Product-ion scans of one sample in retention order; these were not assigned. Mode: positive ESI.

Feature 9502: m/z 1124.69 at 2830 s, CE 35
MZ = 1066.66 1065.68 1106.67 1105.65 1067.70 994.77 995.71 1038.61
height = 9999 6865 2527 1450 674 653 624 493

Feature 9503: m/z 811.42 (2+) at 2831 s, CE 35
MZ = 737.07 736.29 680.58 679.78 788.06 1164.53 722.64 666.03 1165.58 793.43
height = 9999 9789 5351 4218 3183 2773 2693 1960 1769 1230

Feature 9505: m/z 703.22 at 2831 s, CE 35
MZ = 430.08 446.02 429.15 684.49 370.94 685.34 667.68 444.89 667.00 372.03
height = 9999 9364 9096 7987 7724 7284 6537 5634 5463 4160

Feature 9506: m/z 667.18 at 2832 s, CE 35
MZ = 429.06 341.10 648.53 649.44 631.26 518.31 650.46 651.19 428.26 324.87
height = 9999 6152 4748 4182 3137 2483 2335 2040 1777 1570

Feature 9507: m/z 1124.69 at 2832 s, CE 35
MZ = 1066.64 1065.65 1106.65 1105.63 995.64 1067.65 994.60 1038.64 1096.65
height = 9999 6059 2486 1383 666 590 512 481 405

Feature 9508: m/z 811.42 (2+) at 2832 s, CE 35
MZ = 736.61 680.08 737.44 1164.60 722.70 788.62 787.86 1165.67 680.98 666.63
height = 9999 4458 1817 1501 1368 1113 1080 884 811 785

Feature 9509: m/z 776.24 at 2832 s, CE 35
MZ = 740.55 281.14 502.99 429.04 371.07 355.11 444.96 341.07 267.05 296.85
height = 9999 8661 7880 5283 3908 3672 3628 3454 1622 1590

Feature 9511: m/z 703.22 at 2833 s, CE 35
MZ = 428.99 444.91 666.67 370.91 430.11 445.92 355.14 667.58 341.01 296.98
height = 9999 9994 8861 5849 5624 4770 3662 3484 3364 2949

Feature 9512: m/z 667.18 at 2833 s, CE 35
MZ = 428.91 649.33 341.15 651.15 648.40 517.93 354.99 553.73 650.12 519.06
height = 9999 4860 4643 3794 2851 2522 1727 1717 1698 1404

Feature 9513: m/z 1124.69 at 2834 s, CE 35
MZ = 1066.67 1065.69 1106.69 1105.66 995.65 1067.70 994.65 1038.72
height = 9999 7426 2622 1426 795 649 591 495

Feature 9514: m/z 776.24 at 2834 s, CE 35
MZ = 740.60 281.12 503.03 429.07 370.95 444.94 341.07 502.37 739.74 355.08
height = 9999 9291 5678 4353 3935 3332 3152 2658 2383 2185

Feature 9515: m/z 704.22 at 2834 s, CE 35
MZ = 431.08 446.95 668.62 430.02 445.97 685.56 372.03 428.99 667.93 444.96
height = 9999 6557 6161 4353 3642 3369 3281 3054 2981 2773

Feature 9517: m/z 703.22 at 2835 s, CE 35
MZ = 430.06 667.67 429.01 684.75 445.88 444.86 372.12 370.93 267.22 355.11
height = 9999 8695 8525 7895 5864 4777 4372 4143 4082 3606

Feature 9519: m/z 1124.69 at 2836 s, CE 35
MZ = 1066.62 1065.60 1106.64 1105.64 995.66 1067.60 994.59 1038.65
height = 9999 6406 2712 1500 687 602 539 484

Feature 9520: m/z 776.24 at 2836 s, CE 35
MZ = 740.67 281.17 502.85 429.01 370.99 355.14 444.96 341.14 739.74 518.90
height = 9999 8139 5717 4858 3718 3344 2863 2350 2254 1755

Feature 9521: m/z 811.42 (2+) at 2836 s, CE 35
MZ = 736.60 679.85 680.57 1164.52 737.52 788.50 666.07 722.64 787.85 1165.54
height = 9999 2666 2600 1588 1307 1223 1159 1096 959 917

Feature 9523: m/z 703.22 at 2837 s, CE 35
MZ = 428.98 444.94 429.99 370.94 446.11 667.53 666.63 371.82 281.11 684.45
height = 9999 8085 7831 7211 6313 5869 5478 4497 3986 3496

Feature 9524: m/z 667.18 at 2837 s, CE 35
MZ = 428.98 648.36 650.77 649.43 341.02 621.27 354.98 620.38 445.09 631.35
height = 9999 5322 4982 4365 4194 2336 2331 1335 1284 1278

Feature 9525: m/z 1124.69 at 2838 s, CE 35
MZ = 1066.64 1065.80 1106.63 1067.65 995.57 1038.67 1105.60
height = 9999 3413 2531 701 659 458 450

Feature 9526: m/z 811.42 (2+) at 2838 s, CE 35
MZ = 736.63 680.12 788.13 737.55 1164.59 722.70 1165.60 666.59 1065.50 793.60
height = 9999 4787 1886 1603 1548 1494 991 893 798 738

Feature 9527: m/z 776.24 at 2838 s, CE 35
MZ = 740.58 281.13 502.81 429.06 371.01 355.08 444.82 757.39 341.07 701.61
height = 9999 7607 6645 3681 3549 2558 2500 1721 1645 1593

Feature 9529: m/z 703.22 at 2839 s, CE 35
MZ = 429.04 429.99 684.57 444.94 446.01 685.41 371.83 370.96 667.63 666.94
height = 9999 9442 7543 7436 6801 6254 4606 4243 4062 3921

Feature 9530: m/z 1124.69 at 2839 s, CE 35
MZ = 1066.62 1065.62 1106.63 1105.65 1067.55 995.66
height = 9999 4035 2812 944 790 776

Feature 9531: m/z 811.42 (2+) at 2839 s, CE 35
MZ = 736.57 680.05 737.48 1164.55 788.55 666.04 1165.57 787.83 723.07 681.07
height = 9999 5322 1965 1620 1219 1111 1095 987 869 823

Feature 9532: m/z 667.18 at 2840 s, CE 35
MZ = 428.98 648.40 341.01 649.30 324.71 631.17 650.42 651.15 445.06 518.12
height = 9999 4511 3723 3523 2243 1982 1980 1821 1313 1006

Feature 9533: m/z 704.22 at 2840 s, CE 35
MZ = 431.13 446.96 668.70 429.98 428.94 444.88 685.46 686.36 445.81 357.16
height = 9999 7382 7255 5371 5082 4772 4204 4150 4043 3620

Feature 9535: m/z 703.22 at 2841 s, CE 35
MZ = 430.03 685.30 667.67 444.97 446.04 428.98 371.05 666.96 657.12 341.02
height = 9999 8598 8525 7016 6630 6254 6161 5571 3506 3454

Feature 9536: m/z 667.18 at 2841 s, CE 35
MZ = 428.95 649.44 648.41 341.07 650.67 355.09 574.47 325.23 631.15 501.44
height = 9999 6533 5200 3803 3786 1976 1817 1390 1343 1251

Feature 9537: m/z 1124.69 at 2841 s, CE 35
MZ = 1066.63 1065.66 1106.70 1105.79 1067.58 995.62
height = 9999 4526 2420 1134 808 755

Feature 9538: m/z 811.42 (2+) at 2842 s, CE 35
MZ = 736.36 737.10 680.12 788.18 1164.60 722.65 666.10 1165.52 793.22 681.04
height = 9999 9770 8593 2793 2680 2210 1994 1595 1556 1210

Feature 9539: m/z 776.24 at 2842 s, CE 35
MZ = 740.51 281.12 502.87 428.98 371.06 355.03 444.89 341.06 758.60 267.01
height = 9999 8632 7309 4465 3645 3154 2793 2475 1566 1390

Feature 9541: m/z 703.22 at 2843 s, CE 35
MZ = 445.93 429.99 428.97 667.53 370.97 444.94 371.88 355.18 685.16 355.98
height = 9999 9633 7323 7284 6913 6879 5663 5063 4484 3637

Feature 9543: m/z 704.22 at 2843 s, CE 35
MZ = 446.91 667.64 668.71 430.05 431.04 445.00 428.98 445.97 371.04 686.27
height = 9999 9325 9267 7475 7314 6503 6489 6132 4497 4279

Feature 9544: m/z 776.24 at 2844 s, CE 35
MZ = 740.61 502.97 281.15 370.93 429.10 444.86 355.14 518.86 341.02 739.87
height = 9999 8700 8549 6933 5297 4057 3066 2998 2817 2162

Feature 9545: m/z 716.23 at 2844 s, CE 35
MZ = 429.06 444.90 371.05 341.14 355.04 281.12 267.10 223.06 325.04 297.05
height = 9999 6493 5307 4768 4401 2566 2376 1257 1114 1034

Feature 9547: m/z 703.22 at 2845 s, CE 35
MZ = 429.22 430.04 445.87 684.62 444.79 371.99 341.11 371.06 355.14 685.44
height = 9999 8202 6786 5571 5043 4033 3838 3735 3093 2883

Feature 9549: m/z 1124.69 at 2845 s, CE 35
MZ = 1066.61 1065.61 1106.66 1105.64 995.65 1067.70
height = 9999 5405 2571 1251 668 584

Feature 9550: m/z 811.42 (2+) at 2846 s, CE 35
MZ = 736.57 680.55 679.86 737.46 1164.53 788.09 666.08 722.63 1165.52 1065.53
height = 9999 3132 2617 1871 1548 1505 1223 1208 917 713

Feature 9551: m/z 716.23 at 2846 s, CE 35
MZ = 428.97 444.94 341.03 371.03 355.15 267.18 281.14 223.10 297.02 325.00
height = 9999 6381 5000 4816 4611 2473 2231 1203 1125 931

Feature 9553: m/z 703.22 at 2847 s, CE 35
MZ = 430.09 446.05 667.42 685.40 445.00 429.06 370.99 684.32 372.02 356.12
height = 9999 9477 9037 8315 8227 5634 4890 4028 3969 3266

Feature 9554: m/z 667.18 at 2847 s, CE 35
MZ = 429.03 341.15 649.44 648.47 650.23 651.17 517.88 574.46 443.12 355.04
height = 9999 4213 3794 3725 2817 1799 1459 1345 1272 1164

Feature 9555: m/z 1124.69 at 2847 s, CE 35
MZ = 1066.62 1065.64 1106.66 1105.69 995.62 994.56 1067.59
height = 9999 6523 2492 1507 613 607 500

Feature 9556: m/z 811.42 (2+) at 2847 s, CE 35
MZ = 736.35 736.95 679.88 680.62 788.14 1164.51 737.57 666.05 722.65 1165.51
height = 9999 7133 4824 4030 2773 2641 2612 2289 2095 1634

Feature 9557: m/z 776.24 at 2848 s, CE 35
MZ = 740.61 281.11 502.83 428.95 371.15 444.82 341.13 355.07 739.65 267.05
height = 9999 7602 6166 5107 3889 3149 2438 2070 1880 1782

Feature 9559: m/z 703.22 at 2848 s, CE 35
MZ = 446.01 667.61 430.09 684.52 685.47 444.95 429.03 370.87 372.01 223.15
height = 9999 6884 6586 4521 4277 4228 3742 3584 2651 2175

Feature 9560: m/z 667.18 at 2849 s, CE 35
MZ = 429.02 649.39 648.33 341.08 650.94 631.47 355.05 651.86 517.20 607.11
height = 9999 5034 3896 3025 2600 1731 1625 1389 1321 1147

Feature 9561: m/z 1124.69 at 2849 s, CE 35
MZ = 1066.62 1065.62 1106.61 1105.61 1067.62 995.59 994.60
height = 9999 5859 2362 1332 686 662 535

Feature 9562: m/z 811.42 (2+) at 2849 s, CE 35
MZ = 736.36 737.05 680.05 1164.49 788.09 666.04 722.68 1165.52 793.23 681.07
height = 9999 9633 7319 2890 2868 2282 2168 2108 1678 1549

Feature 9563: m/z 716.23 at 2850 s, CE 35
MZ = 428.99 444.92 341.04 370.95 355.06 267.11 281.12 297.01 223.13 325.07
height = 9999 6337 5205 5185 4375 2771 2671 1193 998 925

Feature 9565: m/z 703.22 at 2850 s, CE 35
MZ = 428.99 685.35 430.06 446.03 667.49 684.43 666.53 372.00 445.07 371.03
height = 9999 8549 8539 6596 5244 5024 4470 4436 3906 3867

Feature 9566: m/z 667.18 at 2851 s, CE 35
MZ = 429.00 649.27 341.01 650.18 648.35 651.01 610.27 574.36 631.45 518.15
height = 9999 5522 5424 3274 2871 2597 1621 1512 1165 1050

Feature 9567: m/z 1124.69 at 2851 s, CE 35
MZ = 1066.63 1065.72 1106.63 995.59 1105.57 1067.60 1096.77 1038.59
height = 9999 5200 2661 909 832 611 464 404

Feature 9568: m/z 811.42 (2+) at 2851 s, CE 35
MZ = 736.63 679.92 680.54 788.07 1164.55 737.55 666.09 722.65 1165.51 1065.47
height = 9999 2944 2588 1926 1521 1443 1119 1114 1031 808

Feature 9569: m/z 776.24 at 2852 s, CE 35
MZ = 502.98 281.05 740.56 429.05 370.92 355.13 739.93 341.04 444.85 758.43
height = 9999 9936 9301 5639 5380 3454 3298 2671 2512 2340

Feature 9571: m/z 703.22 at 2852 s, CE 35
MZ = 430.04 685.27 372.03 446.06 684.30 667.43 444.92 428.96 341.03 354.91
height = 9999 9115 6635 6132 5756 5561 4406 4296 3591 3584

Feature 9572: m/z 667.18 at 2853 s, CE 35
MZ = 428.97 341.02 648.65 649.26 651.09 650.07 631.31 629.98 325.16 355.10
height = 9999 4018 3542 3381 2473 1963 1577 1534 1470 1378

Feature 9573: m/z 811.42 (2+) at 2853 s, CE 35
MZ = 737.04 736.32 680.08 1164.57 788.16 722.71 681.03 1165.54 665.82 1065.53
height = 9999 8793 7807 2514 2298 2203 1671 1507 1311 1113

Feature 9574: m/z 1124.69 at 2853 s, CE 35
MZ = 1066.62 1065.61 1106.65 1105.61 995.60 1067.58 994.62 1038.67
height = 9999 6186 2583 1374 731 624 521 428

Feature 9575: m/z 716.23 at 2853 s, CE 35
MZ = 428.98 444.88 370.95 341.04 355.05 267.06 281.13 296.96 223.07 325.09
height = 9999 6410 5185 4909 4587 2536 2185 1492 1319 1225

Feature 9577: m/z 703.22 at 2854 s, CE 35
MZ = 429.98 445.05 666.93 428.90 446.01 667.69 371.96 685.30 370.91 684.36
height = 9999 9760 8940 7670 7489 7270 6991 4819 4016 3923

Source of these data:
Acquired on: LTQ-FT (Thermo Fisher Scientific)
Run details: blank or medium control
Study: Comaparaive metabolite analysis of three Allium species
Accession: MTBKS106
